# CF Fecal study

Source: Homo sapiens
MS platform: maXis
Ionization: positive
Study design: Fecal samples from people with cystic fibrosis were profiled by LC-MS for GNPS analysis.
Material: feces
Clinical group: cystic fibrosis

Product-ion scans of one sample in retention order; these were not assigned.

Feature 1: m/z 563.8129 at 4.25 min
strong (>30%): 133.0854 145.0488 177.1111 199.1248 221.1371 243.1512
medium (5-30%): 102.0673 117.0881 124.0781 134.0884 144.0773 146.0532 155.0995 164.1036 166.0895 168.1043 190.1195 210.1153 212.1341 227.1198 232.1339 233.1001 265.1640 277.1241 287.1776 309.1876 309.6950 381.2113 483.2766 516.3092 544.3214 546.7985 555.2979 561.3318 561.8300 563.8051

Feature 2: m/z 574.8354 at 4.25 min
strong (>30%): 145.0495
medium (5-30%): 99.0425 102.0661 117.0894 124.0823 131.0693 133.0848 146.0538 155.0981 161.1311 166.0879 175.0915 177.1124 188.1058 199.1263 210.1164 221.1386 230.1517 232.1313 233.1023 238.1055 243.1539 252.1665 255.2098 276.1528 277.1263 282.1379 295.6916 309.1939 318.2028 333.0621 348.1776 367.7102 524.8248 527.2991 560.3920

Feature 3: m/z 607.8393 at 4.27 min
strong (>30%): 133.0854 145.0490 605.8634 607.8395
medium (5-30%): 102.0668 124.0796 144.0765 146.0932 155.0979 166.0906 177.1112 188.1030 189.0733 210.1160 221.1370 254.1411 269.1833 276.1557 295.6895 301.6754 333.0604 359.1587 361.7324 419.2257 546.8396 547.3430 549.3215 549.8259 587.8403 588.3406 590.3257 596.8480 597.3527 599.3256 599.8309 605.3642

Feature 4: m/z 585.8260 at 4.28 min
strong (>30%): 133.0849 145.0494 177.1119 221.1371 265.1630 333.0627
medium (5-30%): 99.0454 102.0672 111.0714 117.0921 124.0794 144.0760 146.0523 146.0935 155.0994 180.1011 188.0703 189.0742 199.1238 216.0966 233.1005 243.1514 254.1399 283.1772 287.1770 309.1924 315.1760 321.1525 334.0663 335.2545 339.1381 425.2314 538.3300 583.3466 583.8485 585.8287

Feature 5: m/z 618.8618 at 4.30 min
strong (>30%): 133.0853 145.0491
medium (5-30%): 124.0795 131.0689 144.0772 146.0529 146.0923 177.1114 178.1129 189.0777 199.1263 210.1177 216.0969 221.1385 222.1405 230.1503 233.1019 243.1493 254.1373 265.1662 274.1776 276.1543 277.1303 295.6856 326.1672 342.1957 345.6952 353.2096 373.1760 389.7154 477.9842 540.0045 558.0220 568.8606 609.8529 610.3533

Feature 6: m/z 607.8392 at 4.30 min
strong (>30%): 133.0856 145.0492 177.1115 221.1368
medium (5-30%): 99.0444 102.0671 124.0799 134.0895 146.0906 155.0988 178.1154 189.0748 199.1239 233.1008 243.1540 246.1063 265.1638 276.1540 277.1239 278.1292 287.1740 296.1956 298.1660 353.2156 365.1820 395.2246 409.2121 535.3018 538.3298 560.3349 591.3438 601.8325 605.3126 605.3604 605.8610 607.8362

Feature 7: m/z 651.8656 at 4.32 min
strong (>30%): 133.0852 145.0491 177.1120 649.3911 649.8881 651.8676
medium (5-30%): 99.0430 102.0688 117.0905 124.0798 131.0692 134.0874 144.0771 146.0515 155.0990 161.1159 166.0918 180.1000 189.0784 199.1290 216.0971 221.1389 233.1040 234.1061 265.1616 277.1259 303.1742 321.1487 335.2569 337.2687 441.2752 634.3587 640.8776 641.8734 643.3535 643.8631

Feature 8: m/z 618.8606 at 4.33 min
strong (>30%): 97.0865 133.0857 145.0509 166.0934 221.1386 233.0992 303.1723 366.1517 373.1788 393.9724 465.2225 477.9875 540.0103 558.0076 589.2944 591.3171 616.3178
medium (5-30%): 415.9785 614.3018

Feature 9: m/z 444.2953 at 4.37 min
strong (>30%): 444.2939
medium (5-30%): 121.1009 130.0824 144.0783 146.0588 148.1206 155.1050 165.0878 185.1304 190.0863 211.0489 218.0840 223.1647 224.1752 236.0284 275.0940 367.2148 388.2509 426.1913
weak (<5%): 165.0530 191.0965 253.1106 265.1870

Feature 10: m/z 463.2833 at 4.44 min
strong (>30%): 463.2832
medium (5-30%): 105.0684 148.0577 181.1585 283.1876
weak (<5%): 144.1015 177.1156 180.1007 199.1708 214.1616 267.1085 271.1964 277.2088 299.1345 303.1762 328.2418 338.1397 402.2561 442.2846 447.3086

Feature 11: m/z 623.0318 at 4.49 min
strong (>30%): 265.9792 303.1294 329.9572 393.9690 455.9907 475.9908 488.1636 540.0092 558.0139 620.3350 623.0311
medium (5-30%): 133.1029 201.0655 290.9257 301.1500 311.9393 360.1768 415.9702 477.9942 621.3507

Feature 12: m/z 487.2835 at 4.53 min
strong (>30%): 487.2822
medium (5-30%): 107.0869 130.0863 145.1045 158.1022 165.0913 166.0828 199.1433 253.1914 255.2096 291.2038 307.1511 337.2563 353.2504 431.3065 432.3156 485.2863
weak (<5%): 173.1331
